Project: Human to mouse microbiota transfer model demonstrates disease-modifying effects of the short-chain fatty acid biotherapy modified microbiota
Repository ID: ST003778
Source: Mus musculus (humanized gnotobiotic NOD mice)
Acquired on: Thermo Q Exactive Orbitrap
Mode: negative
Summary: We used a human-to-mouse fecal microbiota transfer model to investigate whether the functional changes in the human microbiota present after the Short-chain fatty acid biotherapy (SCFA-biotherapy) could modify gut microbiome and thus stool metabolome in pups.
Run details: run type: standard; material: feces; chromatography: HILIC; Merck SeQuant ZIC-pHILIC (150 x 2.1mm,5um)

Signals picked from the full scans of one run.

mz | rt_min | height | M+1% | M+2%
320.850 | 20.98 | 3.3e4 | - | -
455.821 | 20.98 | 3.2e4 | - | -
367.839 | 21.01 | 7.7e4 | - | -
638.738 | 21.01 | 2.9e4 | - | -
467.786 | 21.02 | 4.1e4 | - | -
523.778 | 21.02 | 3.6e4 | - | -
277.895 | 21.02 | 2.9e4 | - | -
447.806 | 21.04 | 4.6e4 | - | -
573.752 | 21.04 | 3.6e4 | - | -
356.844 | 21.06 | 1.1e5 | - | -
604.741 | 21.06 | 3.7e4 | - | -
529.768 | 21.06 | 3.1e4 | - | -
674.705 | 21.06 | 2.9e4 | - | -
250.880 | 21.07 | 5.7e4 | - | -
586.755 | 21.07 | 4.5e4 | - | -
341.846 | 21.07 | 3.3e4 | - | -
140.966 | 21.09 | 6.1e4 | - | -
417.812 | 21.09 | 5.0e4 | - | -
184.986 | 21.10 | 4.2e4 | - | -
580.740 | 21.10 | 3.4e4 | - | -
306.897 | 21.14 | 1.4e5 | - | -
100.992 | 21.14 | 2.9e4 | - | -
515.791 | 21.15 | 4.9e4 | - | -
486.782 | 21.15 | 3.2e4 | - | -
220.902 | 21.17 | 7.6e4 | - | -
644.719 | 21.17 | 3.0e4 | - | -
323.858 | 21.18 | 9.2e4 | - | -
470.798 | 21.18 | 4.0e4 | - | -
273.884 | 21.20 | 1.2e5 | - | -
530.766 | 21.20 | 5.6e4 | - | -
180.958 | 21.20 | 5.4e4 | - | -
462.808 | 21.20 | 5.3e4 | - | -
456.791 | 21.20 | 4.9e4 | - | -
394.825 | 21.20 | 3.7e4 | - | -
423.831 | 21.20 | 3.4e4 | - | -
665.709 | 21.20 | 3.3e4 | - | -
583.748 | 21.20 | 3.1e4 | - | -
493.797 | 21.20 | 2.9e4 | - | -
374.829 | 21.22 | 4.4e4 | - | -
306.870 | 21.23 | 1.5e5 | - | -
377.837 | 21.23 | 6.3e4 | - | -
424.801 | 21.23 | 5.5e4 | - | -
471.812 | 21.23 | 3.7e4 | - | -
401.838 | 21.23 | 2.9e4 | - | -
427.811 | 21.25 | 5.2e4 | - | -
476.787 | 21.25 | 4.1e4 | - | -
561.758 | 21.25 | 3.1e4 | - | -
590.737 | 21.25 | 3.1e4 | - | -
161.093 | 21.27 | 5.5e4 | - | -
257.895 | 21.27 | 3.7e4 | - | -
646.727 | 21.30 | 3.1e4 | - | -
384.827 | 21.31 | 4.7e4 | - | -
565.764 | 21.31 | 4.4e4 | - | -
261.875 | 21.31 | 2.9e4 | - | -
444.798 | 21.33 | 8.5e4 | - | -
512.782 | 21.33 | 6.1e4 | - | -
532.777 | 21.33 | 5.2e4 | - | -
94.993 | 21.35 | 4.0e4 | - | -
333.883 | 21.35 | 3.4e4 | - | -
354.835 | 21.35 | 3.2e4 | - | -
409.826 | 21.36 | 1.0e5 | - | -
270.876 | 21.36 | 8.0e4 | - | -
738.686 | 21.36 | 3.3e4 | - | -
116.951 | 21.38 | 4.0e4 | - | -
307.870 | 21.38 | 3.8e4 | - | -
585.759 | 21.38 | 3.3e4 | - | -
358.829 | 21.39 | 5.7e4 | - | -
470.798 | 21.39 | 2.9e4 | - | -
247.912 | 21.41 | 6.3e4 | - | -
550.761 | 21.41 | 3.4e4 | - | -
464.792 | 21.41 | 3.1e4 | - | -
148.962 | 21.43 | 5.8e4 | - | -
289.388 | 21.43 | 3.5e4 | - | -
364.828 | 21.43 | 3.0e4 | - | -
419.826 | 21.46 | 7.2e4 | - | -
509.773 | 21.46 | 4.8e4 | - | -
544.771 | 21.46 | 4.3e4 | - | -
529.769 | 21.46 | 3.5e4 | - | -
459.800 | 21.48 | 5.7e4 | - | -
588.726 | 21.48 | 3.5e4 | - | -
369.852 | 21.49 | 7.2e4 | - | -
497.807 | 21.49 | 4.9e4 | - | -
700.708 | 21.49 | 3.2e4 | - | -
246.930 | 21.51 | 5.2e4 | - | -
143.916 | 21.51 | 5.1e4 | - | -
360.851 | 21.51 | 3.5e4 | - | -
413.808 | 21.51 | 3.0e4 | - | -
227.916 | 21.52 | 5.1e4 | - | -
547.780 | 21.52 | 3.6e4 | - | -
636.732 | 21.52 | 3.6e4 | - | -
451.814 | 21.52 | 3.0e4 | - | -
562.755 | 21.54 | 4.9e4 | - | -
514.794 | 21.54 | 4.7e4 | - | -
487.783 | 21.54 | 4.7e4 | - | -
538.754 | 21.54 | 4.4e4 | - | -
501.786 | 21.54 | 3.0e4 | - | -
475.816 | 21.54 | 3.0e4 | - | -
344.853 | 21.56 | 1.6e5 | - | -
410.825 | 21.56 | 1.4e5 | - | -
297.886 | 21.56 | 4.8e4 | - | -
395.822 | 21.56 | 3.8e4 | - | -
570.745 | 21.56 | 3.1e4 | - | -
378.853 | 21.56 | 3.1e4 | - | -
505.794 | 21.56 | 3.0e4 | - | -
400.842 | 21.56 | 2.9e4 | - | -
114.934 | 21.57 | 9.9e4 | - | -
303.862 | 21.57 | 8.2e4 | - | -
594.745 | 21.57 | 5.0e4 | - | -
435.798 | 21.57 | 4.2e4 | - | -
614.738 | 21.57 | 4.1e4 | - | -
567.775 | 21.57 | 3.0e4 | - | -
403.809 | 21.57 | 3.0e4 | - | -
309.385 | 21.57 | 2.9e4 | - | -
411.840 | 21.59 | 1.0e5 | - | -
272.885 | 21.59 | 7.9e4 | - | -
363.835 | 21.59 | 6.2e4 | - | -
469.799 | 21.59 | 5.1e4 | - | -
135.895 | 21.59 | 4.7e4 | - | -
378.831 | 21.59 | 4.7e4 | - | -
616.737 | 21.59 | 4.1e4 | - | -
257.894 | 21.59 | 3.8e4 | - | -
573.750 | 21.59 | 3.3e4 | - | -
337.862 | 21.59 | 3.2e4 | - | -
647.725 | 21.59 | 3.0e4 | - | -
665.710 | 21.59 | 2.9e4 | - | -
314.858 | 21.60 | 6.8e4 | - | -
373.831 | 21.60 | 5.0e4 | - | -
564.767 | 21.60 | 4.0e4 | - | -
561.757 | 21.60 | 3.6e4 | - | -
686.702 | 21.60 | 3.5e4 | - | -
372.867 | 21.60 | 3.5e4 | - | -
644.716 | 21.60 | 3.5e4 | - | -
320.850 | 21.60 | 3.2e4 | - | -
196.903 | 21.62 | 6.5e4 | - | -
402.838 | 21.62 | 6.1e4 | - | -
304.861 | 21.62 | 5.8e4 | - | -
263.888 | 21.62 | 5.0e4 | - | -
398.830 | 21.62 | 4.8e4 | - | -
658.720 | 21.62 | 3.0e4 | - | -
559.746 | 21.62 | 3.0e4 | - | -
136.892 | 21.64 | 1.3e5 | - | -
253.888 | 21.64 | 1.2e5 | - | -
278.882 | 21.64 | 6.6e4 | - | -
292.856 | 21.64 | 6.1e4 | - | -
426.815 | 21.64 | 5.8e4 | - | -
396.821 | 21.64 | 4.9e4 | - | -
357.843 | 21.64 | 4.4e4 | - | -
414.804 | 21.64 | 3.6e4 | - | -
569.264 | 21.64 | 3.6e4 | - | -
445.797 | 21.64 | 3.4e4 | - | -
615.736 | 21.64 | 3.1e4 | - | -
403.850 | 21.64 | 2.9e4 | - | -
316.870 | 21.65 | 7.5e4 | - | -
353.835 | 21.65 | 5.8e4 | - | -
488.780 | 21.65 | 5.5e4 | - | -
552.757 | 21.65 | 4.8e4 | - | -
455.793 | 21.65 | 4.3e4 | - | -
226.886 | 21.65 | 4.1e4 | - | -
176.895 | 21.65 | 4.1e4 | - | -
505.793 | 21.65 | 3.1e4 | - | -
515.791 | 21.65 | 3.1e4 | - | -
382.857 | 21.65 | 2.9e4 | - | -
293.865 | 21.67 | 7.3e4 | - | -
434.801 | 21.67 | 5.1e4 | - | -
477.785 | 21.67 | 4.2e4 | - | -
177.903 | 21.67 | 3.9e4 | - | -
502.786 | 21.67 | 3.7e4 | - | -
300.895 | 21.67 | 3.5e4 | - | -
236.406 | 21.67 | 3.4e4 | - | -
635.734 | 21.67 | 3.2e4 | - | -
375.845 | 21.67 | 3.2e4 | - | -
632.720 | 21.67 | 3.2e4 | - | -
605.740 | 21.67 | 3.1e4 | - | -
349.856 | 21.68 | 9.7e4 | - | -
118.927 | 21.68 | 6.6e4 | - | -
510.772 | 21.68 | 6.3e4 | - | -
404.807 | 21.68 | 5.4e4 | - | -
520.769 | 21.68 | 4.6e4 | - | -
339.362 | 21.68 | 3.7e4 | - | -
517.801 | 21.68 | 3.1e4 | - | -
534.790 | 21.68 | 3.1e4 | - | -
391.843 | 21.70 | 1.1e5 | - | -
479.796 | 21.70 | 6.3e4 | - | -
718.696 | 21.70 | 3.9e4 | - | -
444.826 | 21.70 | 3.5e4 | - | -
525.788 | 21.70 | 3.1e4 | - | -
313.862 | 21.72 | 7.7e4 | - | -
327.864 | 21.72 | 7.2e4 | - | -
540.764 | 21.72 | 4.0e4 | - | -
372.864 | 21.72 | 3.7e4 | - | -
341.847 | 21.72 | 3.0e4 | - | -
172.917 | 21.73 | 1.1e5 | - | -
453.829 | 21.73 | 5.5e4 | - | -
547.780 | 21.73 | 3.8e4 | - | -
586.755 | 21.73 | 3.7e4 | - | -
310.853 | 21.76 | 3.5e4 | - | -
519.772 | 21.76 | 3.5e4 | - | -
511.785 | 21.78 | 5.1e4 | - | -
591.737 | 21.78 | 3.3e4 | - | -
664.712 | 21.78 | 3.1e4 | - | -
